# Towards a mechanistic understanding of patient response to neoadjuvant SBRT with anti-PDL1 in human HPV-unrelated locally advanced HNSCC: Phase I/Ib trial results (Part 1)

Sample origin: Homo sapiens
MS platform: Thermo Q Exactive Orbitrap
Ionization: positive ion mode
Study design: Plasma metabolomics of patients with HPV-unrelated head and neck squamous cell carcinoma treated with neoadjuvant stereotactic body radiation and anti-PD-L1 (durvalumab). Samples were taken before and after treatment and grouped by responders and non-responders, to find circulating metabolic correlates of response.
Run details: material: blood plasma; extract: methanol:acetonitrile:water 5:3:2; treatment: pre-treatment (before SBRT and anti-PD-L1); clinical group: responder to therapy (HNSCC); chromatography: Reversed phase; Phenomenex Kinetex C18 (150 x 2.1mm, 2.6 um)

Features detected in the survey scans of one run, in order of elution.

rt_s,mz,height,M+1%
219,129.066,2.1e5,-
219,165.113,1.6e5,-
219,445.120,1.3e5,-
219,115.087,1.2e5,-
219,72.082,1.1e5,-
219,86.080,1.1e5,-
219,167.129,9.4e4,-
219,152.118,8.6e4,-
219,178.109,7.7e4,-
219,117.022,6.7e4,-
219,787.602,6.6e4,-
219,194.140,5.7e4,-
219,179.129,5.3e4,-
219,94.066,4.9e4,-
219,554.175,4.6e4,-
219,169.145,4.4e4,-
219,164.118,3.9e4,-
219,191.129,3.5e4,-
219,762.590,3.3e4,-
219,137.107,3.0e4,-
219,84.068,2.5e4,-
219,201.096,2.2e4,-
219,211.119,2.1e4,-
219,134.045,2.0e4,-
220,113.060,6.7e4,-
220,155.069,3.7e4,-
220,83.082,3.6e4,-
220,268.263,2.4e4,-
220,157.097,2.3e4,-
220,297.242,2.0e4,-
220,142.086,3.4e4,-
220,164.095,3.3e4,-
220,178.080,2.1e4,-
221,133.064,6.5e4,-
221,212.093,1.9e4,-
221,118.065,3.8e4,-
221,137.095,2.8e4,-
221,100.059,2.3e5,-
221,74.048,1.9e5,-
221,86.061,1.6e5,-
221,154.061,1.4e5,-
221,206.104,1.2e5,-
221,162.090,8.9e4,-
221,73.053,8.6e4,-
221,96.064,8.3e4,-
221,133.061,8.0e4,-
221,100.053,6.7e4,-
221,113.060,6.0e4,-
221,69.054,4.9e4,-
221,158.056,4.4e4,-
221,97.053,4.2e4,-
221,155.118,3.7e4,-
221,86.037,3.7e4,-
221,152.045,3.4e4,-
221,129.055,3.1e4,-
221,595.155,2.8e4,-
221,75.032,2.8e4,-
221,81.054,2.0e4,-
221,178.117,2.0e4,-
221,199.988,2.0e4,-
221,253.216,2.0e4,-
221,241.074,2.0e4,-
221,150.077,1.9e4,-
222,104.107,2.3e5,-
222,88.076,1.1e5,-
222,133.051,7.4e4,-
222,111.075,5.1e4,-
222,158.081,2.5e4,-
222,142.134,2.4e4,-
222,96.081,2.2e4,-
222,121.040,2.2e4,-
222,464.131,2.2e4,-
222,114.030,2.2e4,-
222,88.096,2.0e4,-
222,166.080,2.0e4,-
222,243.135,2.0e4,-
222,185.082,1.7e4,-
222,82.946,1.0e5,-
222,123.092,9.1e4,-
222,667.176,4.4e4,-
222,594.158,4.2e4,-
222,447.117,4.0e4,-
222,113.091,3.6e4,-
222,229.119,3.4e4,-
222,521.136,3.3e4,-
222,121.975,3.2e4,-
222,219.107,2.4e4,-
222,156.065,2.2e4,-
222,248.059,2.1e4,-
222,123.069,1.9e4,-
222,702.212,3.8e4,-
222,610.183,2.6e4,-
222,298.082,2.1e4,-
222,629.194,2.0e4,-
222,109.102,1.8e4,-
222,218.140,1.8e4,-
223,182.985,2.2e5,-
223,128.058,8.7e4,-
223,96.045,4.2e4,-
223,224.012,3.7e4,-
223,169.977,2.8e4,-
223,167.930,2.1e4,-
223,82.639,5.8e4,-
223,83.487,5.5e4,-
223,103.087,4.7e4,-
223,129.102,3.7e4,-
223,139.123,3.1e4,-
223,100.087,3.0e4,-
224,154.990,3.5e4,-
224,86.037,2.0e4,-
224,153.066,1.9e4,-
224,205.017,1.9e4,-
225,338.341,5.8e4,-
225,110.020,2.2e5,-
225,130.098,2.2e4,-
226,209.053,1.2e4,-
227,80.949,2.2e5,-
227,226.951,2.7e5,-
227,158.964,2.1e5,-
227,146.118,2.0e5,-
227,389.973,1.7e5,-
227,768.551,1.6e5,55
227,122.097,1.6e5,-
227,804.551,1.5e5,50
227,86.097,1.4e5,-
227,173.067,1.4e5,-
227,247.166,1.2e5,-
227,116.082,1.1e5,-
227,828.551,1.1e5,-
227,766.573,1.1e5,-
227,770.565,9.6e4,-
227,140.068,9.3e4,-
227,132.003,8.3e4,-
227,794.566,8.1e4,-
227,217.105,6.3e4,-
227,96.922,4.5e4,-
227,754.536,4.3e4,-
227,830.564,4.0e4,-
227,732.553,2.7e5,-
227,124.544,2.5e5,-
227,102.533,2.4e5,-
227,756.552,2.4e5,49
227,224.988,2.3e5,-
227,192.062,2.3e5,-
227,103.956,2.2e5,-
227,354.932,2.2e5,28
227,280.655,2.1e5,-
227,82.538,2.1e5,-
227,225.139,1.8e5,-
227,182.962,1.8e5,-
227,82.023,1.5e5,-
227,221.994,1.5e5,-
227,227.154,1.5e5,-
227,115.557,1.4e5,-
227,153.033,1.4e5,-
227,410.762,1.2e5,-
227,721.556,1.1e5,-
227,207.501,1.1e5,-
227,412.777,1.1e5,-
227,105.954,1.1e5,-
227,518.322,1.0e5,-
227,392.762,1.0e5,-
227,115.059,9.9e4,-
227,198.011,9.5e4,-
227,132.102,9.3e4,-
227,156.042,8.0e4,-
227,182.033,7.8e4,-
227,789.616,7.6e4,-
227,95.546,7.4e4,-
227,558.295,7.4e4,-
227,194.154,6.2e4,-
227,136.112,6.1e4,-
227,127.050,6.1e4,-
227,239.118,6.1e4,-
227,82.015,5.7e4,-
227,141.051,5.0e4,-
227,742.536,4.7e4,-
227,744.553,4.7e4,-
227,128.107,4.6e4,-
227,730.539,4.6e4,-
227,390.772,4.5e4,-
227,812.615,4.3e4,-
227,547.358,3.9e4,-
227,254.248,3.6e4,-
227,261.465,3.5e4,-
228,398.762,3.0e5,58
228,111.541,2.2e5,-
228,399.770,1.5e5,80
228,301.168,1.3e5,-
228,271.658,1.3e5,-
228,202.509,8.4e4,-
228,288.160,6.4e4,-
228,391.778,6.1e4,-
228,226.216,4.1e4,-
228,735.572,2.2e5,34
228,733.557,1.2e5,-
228,192.022,1.1e5,-
228,87.510,8.4e4,-
229,180.044,2.9e5,-
229,720.553,2.8e5,-
